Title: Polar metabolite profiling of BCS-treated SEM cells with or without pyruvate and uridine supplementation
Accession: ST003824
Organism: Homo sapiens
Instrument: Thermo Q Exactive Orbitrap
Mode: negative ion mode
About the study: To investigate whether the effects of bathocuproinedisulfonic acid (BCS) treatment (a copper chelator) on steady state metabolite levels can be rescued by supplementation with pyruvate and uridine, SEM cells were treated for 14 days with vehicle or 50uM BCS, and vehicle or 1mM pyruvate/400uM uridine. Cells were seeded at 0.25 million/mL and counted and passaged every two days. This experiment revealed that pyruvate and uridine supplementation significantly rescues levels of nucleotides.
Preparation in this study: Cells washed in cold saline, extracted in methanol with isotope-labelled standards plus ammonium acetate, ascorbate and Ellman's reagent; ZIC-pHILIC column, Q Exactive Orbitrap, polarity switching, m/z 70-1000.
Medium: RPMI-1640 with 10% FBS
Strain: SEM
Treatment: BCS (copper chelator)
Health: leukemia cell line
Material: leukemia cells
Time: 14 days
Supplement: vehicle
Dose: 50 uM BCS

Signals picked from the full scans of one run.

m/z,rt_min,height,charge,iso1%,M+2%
260.034,3.07,2.4e5,-,-,-
163.077,3.07,9.4e4,-,-,-
209.057,3.07,8.7e4,-,-,-
133.017,3.07,8.2e4,-,-,-
153.092,3.07,8.1e4,-,-,-
221.155,3.07,7.9e4,-,-,-
362.073,3.07,6.5e4,-,-,-
251.013,3.07,6.4e4,-,-,-
407.002,3.09,3.6e5,-,-,-
171.066,3.09,1.8e5,-,-,-
155.071,3.09,8.3e4,-,-,-
259.023,3.09,6.4e4,-,-,-
244.946,3.09,5.9e4,-,-,-
346.981,3.11,6.6e4,1,15,-
490.881,3.12,7.9e5,1,17,25
742.955,3.12,1.3e5,-,-,-
434.070,3.12,9.1e4,-,-,-
96.970,3.12,8.1e4,-,-,-
100.985,3.12,6.8e4,-,-,-
129.030,3.12,6.5e4,-,-,-
225.149,3.12,5.7e4,-,-,-
521.991,3.14,1.3e5,-,-,-
446.907,3.14,6.0e4,-,-,-
256.046,3.14,1.2e6,-,-,-
397.947,3.14,3.2e5,-,-,-
151.005,3.14,1.1e5,-,-,-
240.051,3.14,8.4e4,-,-,-
348.978,3.14,7.8e4,2,59,-
99.045,3.14,7.4e4,-,-,-
123.902,3.14,7.4e4,-,-,-
408.004,3.14,6.8e4,-,-,-
75.009,3.17,1.1e6,-,-,-
83.014,3.17,1.2e5,-,-,-
96.999,3.17,7.4e4,-,-,-
259.045,3.17,7.3e4,-,-,-
370.972,3.17,6.1e4,-,-,-
194.007,3.17,6.0e4,-,-,-
480.891,3.19,1.5e5,-,-,-
130.017,3.19,8.4e4,-,-,-
172.142,3.19,6.2e4,-,-,-
